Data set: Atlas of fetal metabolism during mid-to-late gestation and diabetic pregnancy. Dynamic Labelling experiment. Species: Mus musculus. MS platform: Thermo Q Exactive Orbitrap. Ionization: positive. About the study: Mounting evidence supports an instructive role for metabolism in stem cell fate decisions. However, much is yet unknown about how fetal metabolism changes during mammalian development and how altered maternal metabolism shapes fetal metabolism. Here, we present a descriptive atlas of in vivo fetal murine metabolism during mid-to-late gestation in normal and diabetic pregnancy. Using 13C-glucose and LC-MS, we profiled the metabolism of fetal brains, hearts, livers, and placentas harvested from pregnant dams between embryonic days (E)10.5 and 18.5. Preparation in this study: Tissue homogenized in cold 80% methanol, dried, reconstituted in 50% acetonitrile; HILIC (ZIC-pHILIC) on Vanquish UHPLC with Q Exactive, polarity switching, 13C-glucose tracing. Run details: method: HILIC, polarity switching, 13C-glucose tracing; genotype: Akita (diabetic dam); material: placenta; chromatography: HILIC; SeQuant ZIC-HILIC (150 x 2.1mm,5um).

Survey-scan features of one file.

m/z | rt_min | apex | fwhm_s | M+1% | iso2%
209.1279 | 0.30 | 1.9e3 | 75 | - | -
213.1477 | 0.41 | 1.8e3 | 44 | - | -
206.0662 | 0.46 | 2.2e3 | 62 | - | -
396.1668 | 0.46 | 2.0e3 | 34 | - | -
234.0886 | 0.46 | 1.7e3 | 17 | - | -
348.8410 | 0.46 | 1.6e3 | 37 | - | -
398.8390 | 0.52 | 1.6e4 | 79 | - | -
504.8027 | 0.52 | 7.2e3 | 75 | - | -
376.8568 | 0.52 | 3.6e3 | 68 | - | -
482.8201 | 0.52 | 2.6e3 | 68 | - | -
167.1425 | 0.52 | 2.0e3 | 30 | - | -
460.8388 | 0.52 | 2.0e3 | 37 | - | -
226.9037 | 0.58 | 1.6e4 | 72 | - | -
294.8720 | 0.58 | 1.2e4 | 72 | - | -
334.8641 | 0.58 | 7.4e3 | 68 | - | -
506.7997 | 0.58 | 2.5e3 | 48 | - | -
166.1069 | 0.58 | 2.2e3 | 62 | - | -
169.0967 | 0.58 | 1.9e3 | 55 | - | -
292.8750 | 0.63 | 3.2e4 | 68 | - | -
332.8674 | 0.63 | 2.1e4 | 75 | - | -
419.9798 | 0.63 | 2.6e3 | 68 | - | -
336.3244 | 0.63 | 2.2e3 | 72 | - | -
525.9437 | 0.63 | 2.2e3 | 44 | - | -
272.2572 | 0.63 | 2.1e3 | 55 | - | -
152.1065 | 0.63 | 1.9e3 | 27 | - | -
566.8028 | 0.63 | 1.9e3 | 34 | - | -
165.1270 | 0.63 | 1.9e3 | 31 | - | -
178.0349 | 0.63 | 1.6e3 | 31 | - | -
284.8621 | 0.69 | 9.7e3 | 48 | - | -
390.8260 | 0.69 | 7.1e3 | 52 | - | -
400.8358 | 0.69 | 5.8e3 | 72 | - | -
186.9114 | 0.69 | 5.4e3 | 65 | - | -
112.1246 | 0.69 | 5.2e3 | 62 | - | -
314.0160 | 0.69 | 4.5e3 | 68 | - | -
440.8279 | 0.69 | 2.9e3 | 62 | - | -
496.7890 | 0.69 | 2.8e3 | 48 | - | -
179.1061 | 0.69 | 2.0e3 | 48 | - | -
126.0659 | 0.69 | 1.8e3 | 34 | - | -
82.9452 | 0.75 | 7.5e3 | 55 | - | -
228.9007 | 0.75 | 5.0e3 | 68 | - | -
392.8225 | 0.75 | 3.6e3 | 55 | - | -
375.9540 | 0.75 | 2.8e3 | 62 | - | -
72.0448 | 0.75 | 2.2e3 | 41 | - | -
197.1166 | 0.75 | 2.0e3 | 20 | - | -
148.0340 | 0.81 | 3.2e3 | 55 | - | -
562.7609 | 0.81 | 3.1e3 | 48 | - | -
163.0384 | 0.81 | 2.9e3 | 48 | - | -
171.1007 | 0.81 | 2.8e3 | 52 | - | -
140.0701 | 0.81 | 2.2e3 | 75 | - | -
159.1568 | 0.81 | 1.9e3 | 52 | - | -
128.0815 | 0.81 | 1.8e3 | 21 | - | -
102.0915 | 0.86 | 2.6e4 | 44 | - | -
350.8333 | 0.86 | 1.1e4 | 48 | - | -
456.7969 | 0.86 | 5.3e3 | 48 | - | -
140.9586 | 0.86 | 4.3e3 | 48 | - | -
294.0313 | 0.86 | 3.6e3 | 48 | - | -
269.9903 | 0.86 | 3.5e3 | 58 | - | -
458.7940 | 0.86 | 3.3e3 | 48 | - | -
244.8696 | 0.86 | 3.0e3 | 38 | - | -
410.7887 | 0.86 | 2.9e3 | 24 | - | -
180.8954 | 0.86 | 2.8e3 | 31 | - | -
354.0084 | 0.86 | 2.5e3 | 61 | - | -
302.8280 | 0.86 | 2.4e3 | 24 | - | -
314.3040 | 0.86 | 2.1e3 | 38 | - | -
187.0958 | 0.86 | 2.0e3 | 34 | - | -
80.9482 | 0.92 | 1.8e4 | 52 | - | -
292.0343 | 0.92 | 7.5e3 | 55 | - | -
352.8304 | 0.92 | 6.4e3 | 52 | - | -
112.1256 | 0.92 | 5.2e3 | 21 | - | -
178.8984 | 0.92 | 4.4e3 | 38 | - | -
344.8172 | 0.92 | 2.7e3 | 14 | - | -
139.0861 | 0.92 | 1.9e3 | 52 | - | -
166.0858 | 0.92 | 1.8e3 | 34 | - | -
516.7522 | 0.92 | 1.6e3 | 27 | - | -
286.8590 | 0.97 | 6.5e3 | 45 | - | -
101.0791 | 0.97 | 2.5e3 | 72 | - | -
148.0963 | 0.97 | 2.5e3 | 68 | - | -
380.1719 | 1.03 | 2.2e3 | 34 | - | -
112.2073 | 1.03 | 1.7e3 | 31 | - | -
225.1226 | 1.09 | 2.9e3 | 48 | - | -
308.8489 | 1.09 | 2.5e3 | 48 | - | -
218.1016 | 1.09 | 1.7e3 | 31 | - | -
364.8642 | 1.09 | 1.6e3 | 38 | - | -
128.9582 | 1.15 | 3.9e3 | 28 | - | -
200.2003 | 1.15 | 2.4e3 | 28 | - | -
138.0658 | 1.15 | 2.2e3 | 65 | - | -
331.0006 | 1.15 | 2.0e3 | 41 | - | -
268.1030 | 1.15 | 1.7e3 | 55 | - | -
258.2419 | 1.15 | 1.6e3 | 28 | - | -
141.1017 | 1.21 | 2.5e3 | 28 | - | -
388.1945 | 1.21 | 2.0e3 | 24 | - | -
178.0349 | 1.21 | 1.9e3 | 24 | - | -
172.1095 | 1.21 | 1.6e3 | 21 | - | -
112.1088 | 1.27 | 3.2e4 | 34 | - | -
179.1254 | 1.27 | 2.4e3 | 68 | - | -
103.0947 | 1.27 | 1.8e3 | 34 | - | -
191.0527 | 1.27 | 1.6e3 | 34 | - | -
128.9481 | 1.32 | 5.7e3 | 31 | - | -
232.1170 | 1.32 | 2.5e3 | 38 | - | -
101.1155 | 1.32 | 2.1e3 | 31 | - | -
